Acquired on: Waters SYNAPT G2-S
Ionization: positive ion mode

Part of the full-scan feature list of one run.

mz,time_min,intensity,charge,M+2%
196.912,5.51,3.8e2,-,-
187.127,5.51,3.3e2,-,-
247.097,5.59,3.4e3,-,-
245.077,5.59,1.7e3,-,-
393.149,5.59,1.2e3,-,-
144.993,5.59,8.8e2,-,-
159.957,5.59,8.5e2,-,-
194.119,5.59,6.0e2,-,-
373.146,5.65,2.2e3,-,-
295.164,5.65,1.9e3,-,-
345.188,5.65,1.5e3,-,-
486.233,5.73,2.9e3,-,-
209.051,5.73,2.9e3,-,-
180.102,5.73,2.7e3,-,-
303.170,5.73,1.9e3,-,-
358.168,5.73,1.1e3,-,-
129.067,5.73,9.2e2,-,-
309.083,5.73,3.6e2,-,-
409.184,5.79,2.7e3,-,-
239.126,5.79,9.5e2,-,-
411.236,5.84,1.1e3,-,-
217.123,5.92,3.7e3,-,-
423.164,5.92,3.3e3,-,-
217.159,5.92,3.1e3,-,-
171.118,5.92,1.9e3,-,-
189.128,5.92,1.7e3,-,-
473.200,5.92,1.6e3,-,-
261.111,5.92,1.5e3,-,-
236.169,5.92,1.5e3,-,-
279.120,5.92,1.2e3,-,-
312.123,5.92,6.3e2,-,-
263.127,5.98,3.6e3,-,-
219.139,5.98,2.8e3,-,-
265.142,5.98,2.7e3,-,-
205.122,5.98,2.5e3,-,-
173.097,5.98,1.5e3,-,-
223.132,5.98,1.4e3,-,-
159.081,5.98,8.4e2,-,-
427.157,6.07,3.4e3,-,-
433.146,6.07,3.3e3,-,-
249.111,6.07,2.9e3,-,-
367.210,6.07,2.6e3,-,-
471.158,6.07,1.6e3,-,-
261.074,6.07,1.5e3,-,-
367.173,6.07,1.1e3,-,-
311.182,6.07,9.6e2,-,-
105.071,6.12,3.6e3,-,-
128.063,6.12,2.5e3,-,-
322.201,6.12,1.7e3,-,-
183.117,6.12,1.4e3,-,-
165.071,6.12,1.1e3,-,-
133.066,6.12,1.1e3,-,-
161.060,6.12,1.0e3,-,-
334.200,6.21,3.9e3,-,-
315.230,6.21,3.2e3,-,-
429.173,6.21,3.2e3,-,-
297.221,6.21,2.6e3,-,-
363.179,6.21,2.4e3,-,-
233.154,6.21,2.2e3,-,-
325.199,6.21,1.8e3,-,-
307.153,6.21,1.6e3,-,-
396.240,6.21,1.5e3,-,-
360.184,6.21,1.2e3,-,-
221.154,6.27,3.9e3,-,-
151.112,6.27,3.5e3,-,-
319.152,6.27,2.6e3,-,-
217.033,6.27,2.6e3,-,-
301.182,6.27,2.4e3,-,-
352.213,6.27,2.4e3,-,-
233.117,6.27,2.3e3,-,-
303.157,6.27,2.1e3,-,-
203.144,6.27,1.9e3,-,-
309.131,6.27,1.9e3,-,-
345.168,6.27,1.6e3,-,-
379.173,6.27,1.4e3,-,-
141.070,6.27,1.4e3,-,-
485.202,6.27,9.4e2,-,-
362.201,6.33,3.9e3,-,-
551.280,6.33,2.8e3,-,-
309.168,6.33,2.7e3,-,-
291.158,6.33,1.6e3,-,-
137.097,6.33,1.5e3,-,-
317.137,6.33,1.5e3,-,-
211.149,6.33,1.0e3,-,-
107.050,6.33,1.0e3,-,-
283.152,6.41,3.3e3,-,-
273.185,6.41,2.7e3,-,-
289.216,6.41,2.6e3,-,-
503.226,6.41,2.5e3,-,-
509.235,6.41,1.8e3,-,-
555.276,6.41,1.4e3,-,-
533.235,6.47,3.6e3,-,-
393.224,6.47,3.4e3,-,-
135.081,6.47,3.3e3,-,-
451.157,6.47,3.2e3,-,-
172.977,6.47,3.2e3,-,-
339.178,6.47,2.8e3,-,-
401.215,6.47,2.5e3,-,-
427.195,6.47,2.4e3,-,-
259.132,6.47,2.4e3,-,-
232.997,6.47,2.3e3,-,-
395.240,6.47,2.1e3,-,-
249.185,6.47,2.1e3,-,-
201.164,6.47,2.1e3,-,-
177.164,6.47,2.0e3,-,-
323.147,6.47,2.0e3,-,-
335.184,6.47,1.9e3,-,-
231.175,6.47,1.8e3,-,-
497.236,6.47,1.7e3,-,-
157.102,6.47,1.7e3,-,-
325.162,6.47,1.7e3,-,-
163.113,6.47,1.7e3,-,-
495.219,6.47,1.6e3,-,-
425.215,6.47,1.6e3,-,-
397.184,6.47,1.5e3,-,-
333.168,6.47,1.4e3,-,-
191.144,6.47,1.2e3,-,-
249.148,6.55,3.5e3,-,-
249.111,6.55,3.0e3,-,-
411.236,6.55,2.6e3,-,-
334.168,6.55,2.5e3,-,-
353.230,6.55,2.5e3,-,-
551.245,6.55,2.4e3,-,-
353.194,6.55,2.1e3,-,-
355.231,6.55,2.1e3,-,-
177.092,6.55,1.8e3,-,-
324.216,6.55,1.8e3,-,-
185.133,6.55,1.5e3,-,-
395.205,6.55,1.4e3,-,-
295.188,6.55,9.3e2,-,-
263.164,6.61,3.0e3,-,-
337.163,6.61,2.1e3,-,-
277.179,6.61,1.7e3,-,-
333.205,6.61,1.4e3,-,-
393.189,6.61,1.3e3,-,-
243.138,6.61,1.2e3,-,-
331.189,6.61,8.8e2,-,-
315.196,6.61,8.3e2,-,-
446.291,6.69,2.0e3,-,-
261.185,6.69,1.5e3,-,-
129.068,6.75,3.7e3,-,-
237.186,6.75,3.4e3,-,-
267.123,6.75,3.3e3,-,-
118.066,6.75,2.9e3,-,-
375.178,6.75,2.5e3,-,-
151.077,6.75,1.9e3,-,-
539.283,6.75,1.7e3,-,-
307.189,6.75,1.6e3,-,-
251.164,6.75,1.5e3,-,-
289.180,6.75,1.5e3,-,-
279.094,6.75,1.1e3,-,-
147.118,6.81,3.7e3,-,-
215.106,6.81,3.3e3,-,-
177.128,6.81,2.9e3,-,-
275.163,6.81,2.5e3,-,-
245.154,6.81,2.2e3,-,-
175.112,6.81,1.9e3,-,-
229.159,6.81,1.7e3,-,-
207.102,6.81,1.5e3,-,-
375.214,6.81,1.3e3,-,-
519.219,6.81,9.6e2,-,-
463.193,6.89,3.8e3,-,-
465.208,6.89,3.7e3,-,-
309.205,6.89,3.5e3,-,-
365.195,6.89,3.4e3,-,-
391.209,6.89,2.8e3,-,-
521.272,6.89,2.7e3,-,-
193.122,6.89,2.3e3,-,-
149.133,6.89,2.3e3,-,-
507.221,6.89,1.7e3,-,-
347.184,6.89,1.7e3,-,-
439.229,6.89,1.6e3,-,-
373.200,6.89,1.3e3,-,-
541.299,6.89,1.2e3,-,-
377.194,6.89,1.2e3,-,-
311.184,6.89,8.2e2,-,-
413.266,6.95,3.2e3,1,-
311.148,6.95,3.1e3,-,-
339.269,6.95,2.5e3,-,-
399.326,6.95,2.1e3,-,-
421.221,6.95,1.9e3,-,-
351.178,6.95,1.6e3,-,-
381.316,6.95,1.2e3,-,-
359.221,6.95,8.3e2,-,-
263.200,7.03,3.6e3,-,-
563.283,7.03,3.5e3,-,-
173.133,7.03,2.9e3,-,-
213.164,7.03,2.4e3,-,-
567.279,7.03,2.3e3,-,-
459.197,7.03,2.3e3,-,-
207.139,7.03,1.5e3,-,-
457.237,7.03,1.3e3,-,-
337.199,7.03,1.3e3,-,-
265.142,7.03,1.3e3,-,-
163.149,7.09,3.6e3,-,-
523.288,7.09,3.2e3,-,-
467.225,7.09,2.6e3,-,-
271.170,7.09,2.0e3,-,-
537.266,7.09,1.7e3,-,-
435.236,7.09,1.6e3,-,-
417.226,7.09,1.1e3,-,-
453.245,7.09,1.0e3,-,-
285.185,7.09,9.0e2,-,-
140.069,7.17,1.8e3,-,-
493.240,7.17,1.4e3,-,-
536.252,7.17,1.1e3,-,-
411.235,7.17,4.5e2,-,-
250.178,7.23,2.9e3,-,-
455.263,7.23,2.8e3,-,-
415.320,7.23,2.0e3,-,-
267.193,7.23,1.8e3,-,-
191.179,7.23,1.3e3,-,-
301.076,7.23,1.2e3,-,-
401.229,7.23,7.9e2,-,-
481.241,7.23,6.9e2,-,-
273.109,7.23,6.6e2,-,-
301.139,7.23,6.4e2,-,-
144.993,7.23,5.4e2,-,-
393.194,7.23,5.1e2,-,-
339.178,7.29,2.5e3,-,-
525.229,7.29,2.4e3,-,-
279.194,7.29,1.5e3,-,-
383.167,7.29,1.5e3,-,-
471.254,7.29,1.4e3,-,-
320.166,7.29,1.3e3,-,-
291.192,7.29,6.9e2,-,-
249.147,7.29,6.8e2,-,-
464.282,7.29,3.6e2,-,-
495.257,7.37,2.9e3,-,-
485.268,7.37,1.9e3,-,-
297.185,7.37,9.7e2,-,-
319.226,7.37,9.6e2,-,-
515.222,7.37,5.6e2,-,-
207.112,7.37,3.5e2,-,-
517.238,7.42,1.5e3,-,-
481.277,7.42,9.9e2,-,-
519.257,7.42,8.1e2,-,-
369.189,7.42,7.3e2,-,-
441.247,7.42,4.7e2,-,-
555.280,7.42,3.8e2,-,-
182.059,7.42,3.6e2,-,-
515.281,7.50,1.1e3,-,-
507.256,7.50,1.0e3,-,-
149.024,7.50,3.6e2,-,-
279.192,7.50,3.4e2,-,-
531.218,7.56,1.9e3,-,-
350.254,7.56,1.9e3,1,-
497.272,7.56,1.4e3,-,-
293.210,7.56,1.4e3,-,-
581.328,7.56,1.3e3,-,-
537.300,7.64,2.3e3,-,-
265.142,7.64,1.2e3,-,-
469.279,7.64,4.0e2,-,-
136.049,7.64,3.1e2,-,-
143.982,7.64,2.8e2,-,-
491.259,7.70,2.6e3,-,-
447.235,7.70,2.4e3,-,-
317.134,7.70,1.2e3,-,-
403.209,7.70,7.2e2,-,-
343.187,7.70,5.4e2,-,-
112.967,7.70,2.9e2,-,-
116.964,7.70,2.1e2,-,-
219.175,7.75,3.1e3,-,-
367.210,7.75,2.1e3,-,-
535.287,7.75,1.6e3,-,-
215.127,7.75,5.0e2,-,-
531.256,7.75,3.5e2,-,-
101.965,7.75,3.1e2,-,-
101.509,7.75,1.9e2,-,-
207.174,7.75,1.7e2,-,-
463.265,7.83,7.8e2,-,-
507.290,7.83,6.2e2,-,-
371.162,7.83,6.1e2,-,-
287.161,7.83,4.8e2,-,-
174.091,7.83,4.6e2,-,-
233.078,7.83,4.0e2,-,-
361.146,7.83,3.0e2,-,-
139.989,7.89,3.6e3,1,-
115.965,7.89,2.0e3,-,-
239.163,7.89,1.9e3,-,-
302.917,7.89,8.2e2,-,-
236.169,7.89,4.6e2,-,-
249.183,7.97,1.2e3,-,-
236.166,7.97,3.8e2,-,-
337.235,8.03,3.9e3,-,-
353.210,8.03,1.6e3,-,-
345.203,8.03,1.3e3,-,-
381.262,8.03,9.3e2,-,-
293.209,8.03,7.1e2,-,-
174.129,8.03,4.8e2,-,-
186.186,8.03,4.4e2,-,-
331.189,8.03,3.0e2,-,-
145.104,8.03,2.9e2,-,-
158.097,8.03,2.6e2,-,-
337.104,8.10,2.2e3,-,-
323.162,8.10,8.4e2,-,-
259.168,8.10,6.8e2,-,-
329.230,8.10,6.4e2,-,-
103.957,8.10,4.8e2,-,-
273.093,8.10,2.7e2,-,-
158.965,8.10,2.6e2,-,-
375.214,8.16,3.7e3,-,-
119.086,8.16,5.1e2,-,-
239.090,8.16,2.7e2,-,-
142.986,8.16,2.6e2,-,-
301.161,8.16,2.0e2,-,-
395.240,8.22,1.5e3,-,-
367.246,8.22,8.0e2,-,-
194.118,8.22,7.4e2,-,-
261.111,8.22,6.2e2,-,-
317.121,8.22,5.7e2,-,-
156.043,8.22,4.2e2,-,-
327.193,8.22,3.8e2,-,-
207.109,8.22,3.2e2,-,-
125.108,8.22,3.0e2,-,-
436.344,8.30,1.2e3,-,-
187.127,8.30,6.3e2,-,-
257.138,8.30,3.1e2,-,-
321.202,8.30,2.3e2,-,-
271.152,8.30,2.0e2,-,-
329.209,8.35,9.5e2,-,-
126.960,8.35,5.0e2,-,-
100.958,8.43,2.1e3,-,-
141.984,8.43,1.5e3,-,-
199.181,8.43,5.0e2,-,-
243.137,8.43,4.9e2,-,-
184.889,8.43,4.5e2,-,-
561.322,8.49,1.7e3,-,-
625.353,8.49,1.0e3,-,-
117.960,8.49,7.4e2,-,-
126.961,8.49,4.7e2,-,-
546.646,8.57,1.1e3,-,-
263.198,8.57,5.9e2,-,-
743.426,8.57,4.0e2,-,-
676.396,8.63,2.4e3,-,-
696.428,8.63,1.3e3,-,-
698.912,8.63,1.2e3,-,-
658.389,8.69,3.0e3,-,-
596.343,8.69,2.2e3,-,-
588.348,8.69,2.0e3,-,-
625.391,8.77,2.5e3,-,-
778.459,8.77,2.4e3,-,-
133.087,8.77,2.2e3,-,-
654.376,8.77,2.1e3,-,-
591.323,8.77,2.0e3,-,-
177.113,8.77,1.9e3,-,-
124.965,8.77,1.3e3,-,-
617.397,8.83,3.3e3,-,-
745.416,8.83,1.1e3,-,-
739.958,8.83,1.0e3,-,-
613.341,8.91,1.6e3,-,-
756.452,8.96,3.0e3,1,-
541.316,8.96,2.5e3,-,-
712.426,9.05,3.8e3,-,-
668.401,9.05,2.3e3,-,-
313.214,9.05,1.8e3,-,-
473.345,9.05,1.7e3,-,-
291.231,9.05,1.4e3,-,-
517.370,9.05,1.1e3,-,-
646.389,9.10,3.6e3,-,-
556.303,9.10,2.7e3,-,-
492.297,9.10,2.6e3,-,-
550.431,9.10,1.9e3,-,-
363.251,9.16,3.8e3,-,-
448.272,9.16,2.0e3,-,-
575.414,9.24,1.9e3,-,-
619.437,9.24,1.8e3,-,-
133.064,9.24,1.4e3,-,-
313.235,9.24,8.1e2,-,-
547.356,9.24,6.4e2,-,-
395.238,9.24,5.1e2,-,-
751.513,9.24,5.1e2,-,-
614.485,9.24,5.1e2,-,-
561.398,9.30,2.7e3,-,-
305.246,9.30,1.4e3,-,-
532.389,9.30,1.2e3,-,-
677.477,9.30,1.2e3,-,-
526.434,9.30,6.7e2,-,-
421.353,9.30,5.6e2,-,-
377.321,9.30,4.6e2,-,-
174.090,9.30,4.5e2,-,-
335.219,9.30,3.9e2,-,-
279.194,9.30,3.3e2,-,-
429.320,9.38,3.8e3,-,-
535.323,9.38,1.1e3,-,-
622.471,9.38,8.9e2,-,-
623.472,9.38,6.6e2,-,-
443.300,9.38,6.5e2,-,-
152.023,9.38,5.7e2,-,-
132.079,9.38,4.8e2,-,-
343.222,9.38,4.5e2,-,-
236.999,9.38,4.3e2,-,-
118.066,9.38,4.2e2,-,-
541.119,9.44,9.6e2,-,-
164.931,9.44,5.8e2,-,-
365.106,9.44,5.5e2,-,-
310.202,9.44,4.4e2,-,-
181.073,9.44,4.2e2,-,-
226.160,9.44,4.2e2,-,-
371.255,9.52,2.8e3,-,-
